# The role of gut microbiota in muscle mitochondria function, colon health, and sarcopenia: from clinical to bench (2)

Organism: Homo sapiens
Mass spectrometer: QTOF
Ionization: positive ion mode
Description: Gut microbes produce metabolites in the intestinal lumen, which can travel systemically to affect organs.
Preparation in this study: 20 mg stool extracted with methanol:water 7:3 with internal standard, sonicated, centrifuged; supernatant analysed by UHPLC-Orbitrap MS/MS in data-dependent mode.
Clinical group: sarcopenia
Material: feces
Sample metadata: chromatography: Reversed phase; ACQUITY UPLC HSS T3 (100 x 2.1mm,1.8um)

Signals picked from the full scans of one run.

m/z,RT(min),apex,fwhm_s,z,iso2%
276.159,5.41,5.3e3,3,1,-
290.269,5.42,2.1e3,3,-,-
579.353,5.48,3.1e3,8,1,-
307.202,5.52,2.7e4,3,1,-
329.184,5.52,8.8e3,3,1,-
180.102,5.52,3.2e3,3,1,-
635.376,5.52,3.1e3,2,1,-
323.196,5.52,2.2e3,3,1,-
182.117,5.52,2.0e3,3,-,-
395.196,5.56,2.6e3,5,1,-
395.290,5.56,1.9e3,5,1,-
211.133,5.58,2.1e3,3,1,-
379.295,5.58,2.0e3,3,1,-
278.175,5.58,2.0e3,3,1,-
337.212,5.61,3.3e3,3,-,-
359.194,5.61,1.9e3,3,1,-
720.351,5.62,6.5e3,4,1,26
305.185,5.62,2.2e3,3,1,24
128.026,5.63,2.8e3,4,-,-
397.212,5.70,2.8e3,4,1,-
379.296,5.71,2.0e4,4,1,2
309.167,5.71,2.1e3,3,1,-
266.173,5.79,2.6e3,3,-,-
226.180,5.80,3.3e3,3,1,-
277.107,6.04,3.0e3,3,1,-
301.154,6.12,2.6e3,3,-,-
283.060,6.21,2.7e3,3,1,-
227.126,6.22,8.2e4,4,1,1
87.044,6.22,4.5e4,5,1,-
205.143,6.22,9.3e3,5,1,-
333.181,6.22,2.0e3,3,1,-
323.183,6.26,6.9e3,3,1,-
301.201,6.26,1.9e3,3,-,-
318.227,6.27,2.3e3,5,1,-
274.275,6.31,8.0e4,3,1,1
318.301,6.37,3.2e4,3,1,1
362.326,6.43,3.2e3,4,1,-
418.212,6.48,9.0e3,4,1,-
328.263,6.51,7.8e3,4,1,-
350.115,6.55,2.7e3,4,1,31
420.228,6.58,7.3e3,4,1,-
486.259,6.60,3.6e3,3,1,-
250.177,6.62,5.0e3,9,1,-
228.196,6.63,8.7e3,8,1,-
422.100,6.63,6.6e3,3,1,30
423.321,6.63,4.7e3,3,1,-
445.303,6.63,2.5e3,3,1,-
328.263,6.67,5.1e3,4,-,-
292.235,6.86,3.2e4,3,1,2
439.211,7.01,1.6e4,3,1,3
461.193,7.02,3.8e3,3,1,-
593.332,7.09,3.2e3,5,1,-
298.274,7.09,2.7e3,3,1,-
617.330,7.12,2.8e3,6,1,-
595.349,7.14,8.3e4,4,1,-
597.365,7.14,7.2e4,3,1,3
619.346,7.14,2.4e4,4,1,4
180.102,7.14,2.5e3,4,1,-
407.326,7.14,2.8e3,3,1,-
447.319,7.14,2.2e3,3,1,-
391.284,7.22,4.0e3,3,1,-
413.266,7.22,4.0e3,3,1,-
302.306,7.24,2.8e4,3,1,2
443.287,7.27,3.7e3,3,1,-
421.306,7.27,1.9e3,3,1,-
346.332,7.28,5.3e3,3,1,-
300.290,7.29,3.6e3,3,1,-
288.290,7.34,4.3e3,4,1,-
415.211,7.34,3.9e3,3,1,-
443.287,7.40,4.4e3,3,1,-
421.306,7.40,3.5e3,3,1,-
403.295,7.40,3.3e3,3,1,-
286.144,7.42,2.5e3,3,1,-
357.279,7.45,4.8e3,3,1,-
595.348,7.53,1.0e4,3,1,5
625.359,7.53,9.2e3,3,1,6
649.355,7.53,4.0e3,3,1,-
357.279,7.54,2.2e3,3,1,-
300.290,7.56,1.5e4,4,1,-
282.279,7.56,5.2e3,4,1,-
773.492,7.57,1.0e4,2,1,7
675.541,7.57,7.0e3,3,1,8
393.287,7.58,1.3e5,3,1,1
376.260,7.58,4.4e4,3,1,2
398.242,7.58,3.5e4,3,1,2
414.215,7.58,2.2e3,3,1,-
803.544,7.65,1.6e5,3,1,8
391.285,7.65,1.1e5,4,1,-
798.587,7.65,2.6e4,3,1,8
413.267,7.65,2.2e4,4,1,2
373.274,7.65,1.6e4,3,1,-
888.519,7.65,1.2e4,3,1,8
819.514,7.65,5.9e3,3,1,14
355.263,7.65,5.7e3,4,1,-
429.240,7.65,3.8e3,3,1,-
714.492,7.72,1.8e3,3,1,-
415.212,7.73,8.2e4,3,1,2
432.239,7.73,4.7e4,3,1,3
437.194,7.73,2.0e4,3,1,3
453.167,7.73,5.3e3,3,1,9
119.085,7.73,4.8e3,4,1,-
281.139,7.73,2.1e3,3,-,-
406.295,7.78,3.1e3,3,1,-
799.510,7.79,2.2e3,2,1,-
302.306,7.82,8.8e3,5,1,-
87.044,7.88,2.0e3,35,-,-
304.299,7.89,2.4e3,4,1,-
415.212,7.95,8.3e3,3,1,4
437.193,7.95,3.0e3,3,1,-
140.002,7.96,1.9e3,36,-,-
335.219,8.06,2.2e3,3,1,-
415.211,8.09,3.1e3,4,1,-
227.126,8.12,3.7e3,35,-,-
440.277,8.15,2.2e3,3,1,-
330.337,8.21,1.6e4,4,1,-
185.115,8.22,2.0e3,35,-,-
374.363,8.23,4.8e3,3,1,-
865.531,8.27,2.3e3,2,1,-
892.550,8.27,2.0e3,2,1,-
785.594,8.29,3.0e5,4,1,9
807.576,8.29,2.9e5,3,1,9
357.279,8.29,3.9e4,4,1,2
431.256,8.29,1.1e4,3,1,7
823.546,8.29,9.5e3,3,1,12
415.282,8.29,8.6e3,3,1,-
767.581,8.29,4.0e3,3,1,10
805.557,8.33,6.1e3,2,1,-
783.575,8.33,1.8e3,2,1,-
413.266,8.34,9.2e3,3,1,-
852.624,8.34,3.6e3,2,1,19
429.240,8.34,2.5e3,3,1,-
408.310,8.35,7.3e3,3,1,-
460.333,8.35,2.5e3,3,-,-
420.341,8.36,1.0e4,4,1,6
438.352,8.36,5.1e3,3,1,10
419.335,8.36,3.9e3,4,-,-
875.693,8.36,3.8e3,3,1,35
98.975,8.46,6.4e3,44,-,-
223.169,8.64,2.2e4,3,1,-
454.293,8.68,3.9e3,3,1,-
87.044,8.82,2.1e3,81,-,-
455.352,8.96,7.5e3,3,1,5
495.343,8.96,2.8e3,3,1,-
367.284,9.01,2.2e3,7,1,-
343.311,9.05,2.0e3,5,1,-
618.427,9.08,6.3e3,3,1,7
227.126,9.15,4.5e3,53,-,-
185.115,9.17,2.8e3,53,-,-
457.330,9.23,1.8e3,3,1,-
443.352,9.25,3.0e3,6,1,-
501.355,9.26,5.2e3,4,1,-
464.388,9.26,2.0e3,10,1,-
510.355,9.35,2.6e3,4,1,12
618.427,9.40,4.9e3,3,1,7
353.269,9.45,3.1e4,3,1,2
375.251,9.45,2.5e4,3,1,2
335.258,9.45,1.2e4,3,1,-
317.248,9.45,2.0e3,4,1,-
330.301,9.51,3.4e3,6,1,-
357.326,9.54,2.1e3,5,1,-
431.316,9.58,3.5e4,3,1,3
429.319,9.70,1.4e4,2,1,-
471.347,9.73,4.6e4,3,1,3
963.667,9.73,1.5e4,2,1,11
869.626,9.74,1.6e4,2,1,10
493.329,9.74,6.8e3,3,1,6
509.302,9.74,2.5e3,3,1,-
359.294,9.74,7.6e3,3,1,-
399.287,9.75,1.3e4,2,1,-
324.290,9.75,1.1e4,4,1,-
364.282,9.76,9.0e3,3,1,-
515.319,9.76,2.4e3,3,1,-
417.336,9.84,5.6e3,5,1,-
283.263,9.84,3.0e3,4,1,-
433.331,9.90,2.4e3,4,1,-
457.292,9.92,2.4e3,4,1,-
592.324,9.96,2.2e3,4,1,-
553.279,9.97,2.3e3,3,1,-
227.126,9.99,3.4e3,17,1,-
864.624,10.01,2.4e3,3,1,-
820.597,10.04,3.6e3,3,1,-
790.551,10.07,4.8e3,3,1,8
471.347,10.07,3.9e3,3,1,-
776.572,10.08,4.3e3,3,1,8
299.258,10.08,2.3e3,4,1,-
746.525,10.09,1.4e4,3,1,5
321.240,10.09,5.4e3,4,1,-
751.480,10.09,2.9e3,3,1,-
281.247,10.09,2.2e3,4,1,-
344.316,10.10,3.8e3,5,1,-
455.334,10.10,2.2e3,5,1,-
512.415,10.10,2.0e3,7,-,-
702.500,10.11,2.7e4,3,1,4
707.454,10.11,5.1e3,3,1,8
732.545,10.11,4.6e3,3,1,-
658.474,10.14,4.3e4,3,1,4
663.428,10.14,9.1e3,3,1,5
688.519,10.14,2.2e3,4,1,-
468.389,10.15,2.3e3,7,1,-
614.448,10.16,5.0e4,3,1,3
